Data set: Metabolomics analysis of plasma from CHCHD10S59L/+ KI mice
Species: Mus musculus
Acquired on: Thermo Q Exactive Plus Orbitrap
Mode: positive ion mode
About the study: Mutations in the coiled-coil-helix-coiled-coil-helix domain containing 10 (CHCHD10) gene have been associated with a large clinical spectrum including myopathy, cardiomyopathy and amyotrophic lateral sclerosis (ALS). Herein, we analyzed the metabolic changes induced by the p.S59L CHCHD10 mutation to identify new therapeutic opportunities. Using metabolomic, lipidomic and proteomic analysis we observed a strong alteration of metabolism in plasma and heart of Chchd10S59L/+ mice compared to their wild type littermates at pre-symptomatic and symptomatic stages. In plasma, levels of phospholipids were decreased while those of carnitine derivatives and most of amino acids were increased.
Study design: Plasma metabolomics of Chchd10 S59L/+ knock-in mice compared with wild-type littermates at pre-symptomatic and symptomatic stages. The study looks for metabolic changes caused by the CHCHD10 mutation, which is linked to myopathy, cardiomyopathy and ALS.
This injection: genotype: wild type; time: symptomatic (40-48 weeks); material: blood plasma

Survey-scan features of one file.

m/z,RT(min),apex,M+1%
73.029,0.16,2.3e5,-
146.981,0.19,5.5e5,-
141.959,0.19,4.8e5,-
102.092,0.20,3.9e5,-
141.959,0.26,4.9e5,-
124.087,0.28,5.6e5,-
146.981,0.30,5.4e5,-
112.076,0.32,5.7e5,-
112.076,0.37,5.9e5,-
104.071,0.40,3.1e5,-
120.102,0.41,3.9e5,-
141.959,0.47,5.2e5,-
120.102,0.53,3.9e5,-
139.988,0.56,5.6e5,-
112.076,0.58,5.9e5,-
139.123,0.62,6.5e5,10
72.082,0.66,2.6e5,-
141.959,0.66,5.2e5,-
139.988,0.68,5.5e5,5
104.071,0.71,3.0e5,-
139.988,0.77,5.8e5,6
146.981,0.78,4.4e5,-
73.029,0.78,2.4e5,-
124.087,0.80,5.1e5,-
141.959,0.83,5.9e5,-
132.066,0.85,3.5e5,-
527.851,0.87,6.7e5,-
146.981,0.87,4.9e5,-
73.029,0.87,2.5e5,-
508.829,0.88,4.4e5,-
120.102,0.88,4.2e5,-
102.092,0.88,3.7e5,-
113.964,0.88,3.0e5,-
124.087,0.89,5.0e5,-
141.959,0.91,6.0e5,6
124.087,0.93,4.9e5,-
123.100,0.95,4.9e5,-
806.242,0.96,2.5e5,-
666.083,0.97,2.7e5,-
72.082,0.98,2.5e5,-
124.087,0.98,5.0e5,-
120.102,0.99,3.8e5,-
74.061,1.01,7.6e5,4
737.145,1.02,2.4e5,-
255.066,1.03,5.6e5,18
293.154,1.03,3.3e5,-
285.077,1.04,2.3e5,17
243.102,1.05,2.5e5,-
134.060,1.07,1.1e6,8
725.630,1.09,2.5e5,-
790.658,1.10,4.1e5,-
792.673,1.10,4.1e5,61
806.653,1.10,3.5e5,53
792.637,1.10,3.3e5,-
347.316,1.10,2.8e5,-
869.726,1.10,2.6e5,-
846.759,1.10,2.5e5,-
748.612,1.10,2.5e5,-
724.626,1.10,4.7e5,-
764.645,1.10,4.1e5,78
794.653,1.10,2.5e5,-
687.574,1.11,1.0e6,54
319.285,1.11,7.1e5,-
766.658,1.11,5.9e5,43
734.574,1.11,4.7e5,-
364.343,1.11,3.8e5,-
808.668,1.11,2.9e5,-
726.641,1.11,2.8e5,-
788.643,1.11,2.6e5,-
746.609,1.11,2.4e5,-
776.642,1.11,2.3e5,59
740.549,1.11,1.5e6,67
416.269,1.11,4.6e5,-
269.212,1.11,4.5e5,-
820.633,1.11,4.1e5,-
720.596,1.11,3.5e5,-
325.217,1.11,3.2e5,-
249.222,1.11,2.7e5,-
183.138,1.11,2.6e5,-
279.196,1.12,1.6e6,21
712.592,1.12,1.5e6,48
257.227,1.12,7.7e5,-
750.569,1.12,6.7e5,42
219.211,1.12,6.2e5,-
229.196,1.12,6.1e5,-
339.290,1.12,4.4e5,-
287.274,1.12,4.4e5,-
728.584,1.12,4.3e5,-
273.258,1.12,4.2e5,-
780.638,1.12,4.0e5,63
647.543,1.12,3.6e5,-
682.615,1.12,3.4e5,48
762.599,1.12,3.3e5,-
283.206,1.12,3.1e5,-
709.544,1.12,3.0e5,-
313.290,1.12,2.9e5,-
645.562,1.12,2.9e5,-
297.234,1.12,2.8e5,-
610.542,1.12,2.7e5,-
804.637,1.12,2.6e5,-
